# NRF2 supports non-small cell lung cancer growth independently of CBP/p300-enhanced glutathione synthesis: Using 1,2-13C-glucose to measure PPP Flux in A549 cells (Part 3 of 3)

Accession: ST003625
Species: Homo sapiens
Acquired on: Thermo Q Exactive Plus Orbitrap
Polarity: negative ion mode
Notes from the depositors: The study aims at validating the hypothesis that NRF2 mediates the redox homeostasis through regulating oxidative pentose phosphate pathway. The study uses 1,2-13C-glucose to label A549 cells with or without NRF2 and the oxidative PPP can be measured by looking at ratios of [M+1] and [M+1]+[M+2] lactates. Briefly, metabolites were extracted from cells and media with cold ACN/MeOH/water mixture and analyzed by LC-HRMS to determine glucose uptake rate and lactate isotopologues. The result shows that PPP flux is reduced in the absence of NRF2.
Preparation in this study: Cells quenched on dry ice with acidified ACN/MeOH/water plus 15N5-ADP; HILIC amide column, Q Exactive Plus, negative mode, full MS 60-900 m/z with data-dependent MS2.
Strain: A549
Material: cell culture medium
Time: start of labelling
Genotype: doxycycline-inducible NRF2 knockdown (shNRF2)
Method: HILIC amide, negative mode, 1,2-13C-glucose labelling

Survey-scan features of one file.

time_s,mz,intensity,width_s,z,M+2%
126,174.067,1.1e5,2,-,-
126,255.100,1.1e5,2,-,-
126,187.098,1.1e5,1,-,-
126,130.888,3.6e5,8,-,-
126,135.944,1.7e5,8,-,-
126,125.899,1.2e5,3,-,-
126,108.901,4.0e5,8,-,-
126,110.898,2.6e5,8,-,-
127,128.891,3.5e5,8,-,-
127,148.863,1.9e5,8,-,-
127,116.927,7.4e5,2,-,-
127,158.938,4.8e5,5,-,-
127,331.919,1.2e5,5,-,-
127,146.866,6.1e5,8,-,-
127,332.916,1.9e5,5,-,-
127,258.921,1.7e5,5,-,-
127,314.905,1.3e5,6,-,-
128,91.029,8.4e5,1,-,-
128,144.869,6.1e5,8,-,-
128,106.044,1.1e5,3,-,-
128,106.075,1.1e5,2,-,-
128,330.919,4.9e5,4,-,-
128,259.936,1.5e5,7,-,-
128,70.945,1.3e5,8,-,-
128,72.942,1.1e5,8,-,-
129,196.062,1.2e5,2,-,-
129,134.864,3.8e5,9,-,-
129,350.867,1.6e5,8,-,-
129,329.923,1.2e5,5,-,-
130,141.016,1.5e6,1,-,-
130,209.934,4.1e5,6,-,-
130,257.939,3.8e5,7,-,-
130,312.908,2.6e5,6,-,-
130,250.981,2.1e5,9,-,-
130,211.931,1.5e5,6,-,-
130,125.899,1.3e5,2,-,-
130,96.921,3.1e5,8,-,-
130,162.838,3.0e5,9,-,-
130,248.847,2.4e5,7,-,-
130,212.928,1.2e5,3,-,-
130,272.883,1.2e5,2,-,-
130,235.953,1.2e5,2,-,-
130,94.924,1.7e6,2,-,-
130,349.251,1.1e5,15,-,-
130,78.950,1.1e5,7,-,-
131,132.867,6.9e5,9,-,-
131,103.972,2.7e5,2,-,-
131,160.935,2.2e5,2,-,-
131,252.941,1.7e5,9,-,-
131,371.105,1.6e5,3,-,-
131,398.104,1.5e5,3,1,42
131,105.969,1.1e5,2,-,-
131,158.911,9.5e5,2,-,-
131,155.910,7.4e5,2,1,91
131,135.970,6.9e5,6,-,-
131,169.833,5.8e5,4,-,-
131,167.836,5.4e5,4,-,-
131,130.991,5.3e5,12,-,-
131,130.956,4.7e5,11,-,-
131,171.831,3.5e5,3,-,-
131,249.100,3.0e5,5,-,-
131,276.978,2.1e5,6,-,-
131,275.036,1.9e5,4,-,-
131,174.963,1.9e5,2,-,-
131,198.954,1.8e5,7,-,-
131,164.839,1.7e5,3,-,-
131,199.804,1.6e5,10,-,-
131,159.905,1.4e5,2,-,-
131,301.051,1.2e5,4,-,-
131,300.067,1.2e5,3,-,-
131,271.041,1.2e5,3,-,-
131,230.035,1.2e5,2,-,-
131,173.828,1.1e5,2,-,-
131,112.014,1.1e5,4,-,-
131,170.832,1.1e5,3,-,-
131,182.929,1.4e6,2,1,47
131,215.023,1.0e6,3,1,34
131,209.948,9.4e5,2,1,15
131,303.013,8.0e5,4,1,41
131,165.018,7.5e5,4,-,-
131,173.003,4.6e5,12,-,-
131,190.036,4.4e5,2,-,-
131,119.946,3.8e5,5,-,-
131,310.036,3.1e5,2,1,-
131,134.896,2.6e5,11,-,-
131,181.061,1.9e5,2,-,-
131,175.000,1.8e5,11,-,-
132,91.029,7.9e5,7,-,-
132,107.043,6.3e5,1,-,-
132,130.040,4.8e5,2,-,-
132,189.077,1.7e5,1,-,-
132,107.037,1.5e5,1,-,-
132,106.075,1.1e5,1,-,-
132,195.905,3.6e5,4,1,-
132,243.027,1.1e5,3,-,-
132,127.000,3.7e5,2,-,-
132,192.911,1.2e5,4,-,-
132,255.822,3.2e5,2,-,-
132,257.819,2.7e5,2,-,-
133,213.879,1.6e5,2,-,-
133,119.016,4.8e5,4,-,-
133,236.953,2.3e5,3,-,-
135,120.056,6.8e5,1,-,-
135,119.016,4.9e5,9,-,-
135,116.024,4.5e5,1,-,-
135,83.024,1.7e6,2,-,-
135,133.051,9.6e5,4,-,-
135,118.040,8.6e5,3,-,-
135,121.051,7.0e5,6,-,-
135,96.055,4.1e5,5,-,-
135,248.846,2.5e5,6,-,-
135,127.050,1.2e5,4,-,-
136,146.965,1.2e6,3,-,-
136,105.045,8.3e5,3,-,-
136,136.051,5.0e5,3,-,-
136,198.078,4.4e5,4,-,-
136,200.094,2.8e5,5,-,-
136,212.094,2.0e5,4,-,-
136,239.105,1.9e5,3,-,-
136,158.046,1.8e5,5,-,-
136,190.073,1.7e5,4,-,-
136,237.089,1.7e5,4,-,-
136,133.040,1.5e5,5,-,-
136,133.059,1.4e5,5,-,-
136,119.060,1.4e5,4,-,-
136,227.105,1.3e5,4,-,-
136,223.073,1.2e5,3,-,-
136,203.093,1.1e5,4,-,-
136,162.078,1.0e5,3,-,-
137,107.043,1.6e6,1,-,-
137,124.050,1.5e6,3,-,-
137,131.035,1.4e6,1,1,-
137,120.056,1.4e6,4,1,3
137,157.051,1.0e6,2,1,-
137,171.067,9.8e5,4,1,-
137,186.078,9.0e5,3,-,-
137,116.024,8.3e5,1,1,-
137,159.067,8.0e5,4,-,-
137,148.051,7.5e5,3,-,-
137,123.055,7.1e5,5,1,-
137,147.067,6.7e5,4,-,-
137,90.008,6.0e5,1,-,-
137,122.035,5.9e5,4,-,-
137,134.035,5.2e5,5,-,-
137,173.082,4.8e5,3,-,-
137,144.056,4.8e5,4,1,35
137,107.024,4.0e5,1,-,-
137,172.062,3.8e5,3,-,-
137,108.055,3.7e5,4,-,-
137,184.062,3.4e5,3,-,-
137,146.071,3.3e5,5,-,-
137,175.062,3.2e5,5,-,-
137,162.066,3.2e5,3,-,-
137,117.020,3.1e5,1,-,-
137,149.046,2.9e5,4,-,-
137,106.075,2.8e5,2,-,-
137,225.089,2.7e5,5,-,-
137,205.072,2.3e5,5,-,-
137,183.067,2.2e5,4,-,-
137,161.046,2.2e5,2,-,-
137,142.040,2.1e5,5,-,-
137,187.062,2.1e5,3,-,-
137,160.062,2.1e5,4,-,-
137,156.056,1.9e5,2,-,-
137,196.062,1.9e5,3,-,-
137,93.008,1.6e5,2,-,-
137,174.078,1.6e5,5,-,-
137,106.005,1.5e5,1,-,-
137,146.035,1.5e5,3,-,-
137,158.071,1.5e5,4,-,-
137,173.046,1.4e5,3,-,-
137,135.030,1.4e5,8,-,-
137,115.029,1.4e5,3,-,-
137,191.093,1.4e5,5,-,-
137,164.082,1.3e5,5,-,-
137,117.045,1.3e5,4,-,-
137,182.046,1.3e5,2,-,-
137,224.094,1.3e5,4,-,-
137,201.078,1.2e5,5,-,-
137,94.040,1.2e5,3,-,-
137,174.066,1.2e5,3,-,-
137,170.046,1.1e5,3,-,-
137,252.100,1.1e5,3,-,-
137,204.088,1.1e5,10,-,-
137,188.057,1.1e5,3,-,-
137,92.024,1.4e6,1,1,-
137,163.062,9.6e5,10,-,-
137,136.051,8.5e5,1,-,-
137,97.039,7.3e5,1,-,-
137,68.013,6.6e5,1,-,-
137,104.024,6.3e5,1,-,-
137,150.066,5.8e5,2,-,-
137,134.071,5.6e5,5,1,-
137,110.035,5.2e5,4,-,-
137,95.024,5.0e5,1,-,-
137,82.029,4.8e5,5,-,-
137,138.066,4.6e5,3,-,-
137,177.077,4.2e5,4,-,-
137,161.082,3.7e5,4,-,-
137,189.077,3.4e5,4,-,-
137,66.009,3.4e5,1,-,-
137,213.089,3.2e5,5,-,-
137,82.040,2.9e5,9,-,-
137,210.078,2.7e5,2,-,-
137,178.061,2.6e5,1,-,-
137,169.051,2.6e5,1,-,-
137,155.035,2.5e5,1,-,-
137,135.066,2.5e5,4,-,-
137,185.082,2.5e5,4,-,-
137,106.044,2.5e5,2,-,-
137,121.040,2.5e5,3,-,-
137,67.029,2.4e5,1,-,-
137,80.024,2.3e5,1,-,-
137,143.035,2.2e5,1,-,-
137,65.997,2.1e5,1,-,-
137,216.089,2.0e5,4,-,-
137,89.013,1.9e5,1,-,-
137,164.046,1.9e5,1,-,-
137,188.093,1.8e5,4,-,-
137,211.073,1.7e5,2,-,-
137,81.045,1.6e5,3,-,-
137,192.077,1.5e5,1,-,-
137,165.077,1.4e5,4,-,-
137,228.089,1.4e5,3,-,-
137,79.029,1.1e5,1,-,-
138,83.024,8.6e5,1,-,-
138,249.100,2.5e5,8,-,-
138,248.842,1.4e5,2,-,-
139,248.848,1.8e5,2,-,-
140,91.029,1.6e6,1,-,-
140,120.056,1.0e6,3,-,-
140,117.020,1.7e5,1,-,-
141,127.000,4.9e5,3,-,-
141,255.822,1.3e5,1,-,-
142,124.050,1.3e6,3,-,-
142,112.050,2.9e5,5,-,-
143,104.024,3.0e5,2,-,-
144,115.039,2.2e5,4,-,-
144,257.819,1.4e5,2,-,-
144,117.020,1.1e5,1,-,-
145,249.097,1.8e5,2,-,-
145,216.981,1.2e5,4,-,-
145,248.847,2.9e5,7,-,-
146,124.050,1.4e6,2,-,-
146,160.051,2.1e5,4,-,-
146,146.035,1.2e5,7,-,-
146,131.043,1.1e5,5,-,-
146,92.927,2.1e5,1,-,-
146,160.841,1.3e5,1,-,-
146,176.842,1.1e5,1,-,-
147,132.056,1.5e6,4,-,-
147,130.040,1.3e6,4,-,-
147,120.056,1.1e6,4,-,-
147,107.037,1.9e5,3,-,-
147,202.073,1.8e5,4,-,-
147,67.029,1.3e5,2,-,-
147,135.055,1.3e5,4,-,-
147,196.062,1.3e5,4,-,-
147,164.046,1.2e5,4,-,-
147,97.039,5.8e5,1,-,-
147,104.024,4.3e5,1,-,-
147,107.024,3.1e5,4,-,-
147,142.040,2.0e5,4,-,-
147,178.061,1.9e5,4,-,-
147,155.035,1.5e5,2,-,-
147,65.997,1.5e5,3,-,-
147,81.044,1.4e5,3,-,-
147,143.035,1.2e5,5,-,-
148,124.050,1.2e6,3,1,-
148,130.991,6.9e5,2,-,-
148,185.082,2.1e5,4,-,-
148,154.993,1.6e5,2,-,-
148,114.933,1.3e5,2,-,-
148,214.073,1.1e5,4,-,-
148,199.073,1.1e5,3,-,-
148,119.034,1.4e6,6,-,-
148,194.905,8.8e5,2,-,-
148,165.018,8.0e5,2,-,-
148,98.023,7.5e5,3,1,-
148,68.013,6.1e5,1,-,-
148,249.100,3.4e5,2,-,-
148,117.927,3.3e5,2,-,-
148,158.938,3.3e5,2,-,-
148,121.028,3.1e5,2,-,-
148,123.901,2.5e5,16,-,-
148,236.953,2.5e5,1,-,-
148,313.931,2.5e5,2,-,-
148,108.019,2.2e5,4,-,-
148,167.877,2.2e5,2,-,-
148,169.877,2.1e5,2,-,-
148,272.883,1.5e5,2,-,-
148,169.833,1.5e5,1,-,-
148,60.031,1.5e5,3,-,-
148,310.036,1.3e5,2,-,-
148,281.248,1.3e5,6,-,-
148,82.029,4.3e5,4,-,-
150,107.043,9.8e5,1,-,-
150,118.040,5.9e5,1,-,-
150,90.009,2.7e5,1,-,-
150,156.056,2.1e5,1,-,-
150,133.040,1.8e5,1,-,-
150,89.013,1.6e5,1,-,-
150,106.004,1.5e5,2,-,-
150,119.024,1.3e5,2,-,-
150,115.029,1.3e5,2,-,-
150,119.060,1.2e5,4,-,-
150,174.066,1.1e5,1,-,-
150,91.029,1.6e6,2,-,-
150,68.013,5.2e5,2,-,-
150,104.024,2.7e5,1,-,-
150,81.044,1.6e5,2,-,-
150,178.061,1.6e5,2,-,-
150,65.997,1.3e5,2,-,-
150,117.020,1.2e5,1,-,-
150,67.029,1.1e5,3,-,-
150,127.000,8.4e5,5,-,-
150,101.023,1.4e6,4,1,-
150,143.107,3.0e5,85,-,-
150,132.867,2.8e5,2,-,-
150,169.877,2.4e5,13,-,-
150,136.990,1.5e5,15,-,-
150,85.998,1.5e5,6,-,-
150,134.864,1.4e5,6,-,-
150,226.083,1.3e5,3,-,-
150,122.975,1.2e5,4,-,-
150,125.899,1.1e5,1,-,-
151,119.016,9.1e5,4,-,-
151,383.881,1.6e5,27,-,-
151,311.169,1.4e5,5,-,-
151,127.000,8.9e5,2,-,-
151,135.970,8.2e5,7,-,-
151,130.991,7.7e5,3,-,-
151,158.938,4.4e5,4,-,-
151,265.075,4.3e5,14,-,-
151,330.032,4.0e5,3,1,-
151,267.091,3.8e5,9,-,-
151,114.933,2.3e5,3,-,-
151,227.201,2.3e5,48,-,-
151,272.883,2.3e5,3,-,-
151,187.061,2.2e5,4,-,-
151,381.881,1.9e5,5,-,-
151,425.123,1.3e5,3,-,-
151,72.992,1.2e5,3,-,-
151,302.055,1.2e5,3,-,-
151,160.934,1.1e5,3,-,-
152,131.035,4.3e5,1,-,-
152,130.040,3.9e5,1,-,-
152,107.043,3.9e5,1,-,-
152,90.008,3.1e5,1,-,-
152,186.078,1.9e5,1,-,-
152,117.019,1.4e5,2,-,-
152,144.056,1.3e5,1,-,-
152,117.055,1.1e5,3,-,-
152,288.909,1.1e5,6,-,-
152,235.953,1.3e6,3,-,-
152,112.984,4.7e5,24,-,-
152,249.970,4.5e5,11,-,-
152,242.043,4.3e5,3,1,-
152,134.046,1.8e5,5,-,-
152,125.042,1.5e5,8,-,-
152,327.058,1.3e5,3,-,-
152,155.107,1.2e5,5,-,-
152,112.954,1.2e5,2,-,-
152,325.184,1.1e5,4,-,-
153,208.934,1.3e6,6,-,-
153,134.894,8.5e5,1,-,-
153,210.931,5.2e5,4,-,-
153,119.946,3.4e5,4,-,-
153,173.003,3.1e5,2,-,-
153,136.891,2.9e5,1,-,-
153,171.138,2.8e5,109,-,-
153,249.102,2.7e5,3,-,-
153,167.836,2.5e5,1,-,-
153,169.833,2.5e5,1,-,-
153,286.912,2.1e5,4,-,-
153,303.013,2.0e5,2,-,-
153,130.956,1.7e5,3,-,-
153,87.044,1.6e5,46,-,-
153,126.904,1.4e5,4,-,-
153,209.934,1.3e5,6,-,-
153,135.019,1.2e5,9,-,-
153,96.968,1.2e5,1,-,-
153,175.000,1.2e5,1,-,-
153,171.831,1.1e5,3,-,-
153,121.943,1.1e5,7,-,-
153,116.971,1.1e5,6,-,-
153,96.959,1.0e5,4,-,-
155,248.847,2.1e5,4,-,-
155,145.051,1.8e5,2,-,-
155,133.051,1.1e5,2,-,-
155,157.036,5.8e5,4,-,-
155,357.062,1.1e5,3,1,-
156,215.023,3.8e5,6,1,36
157,181.071,1.2e5,3,-,-
158,249.100,1.9e5,6,-,-
159,300.182,1.6e5,2,-,-
159,136.060,3.0e5,3,-,-
161,248.846,1.8e5,5,-,-
161,215.067,6.1e5,8,1,-
162,91.029,5.1e5,1,-,-
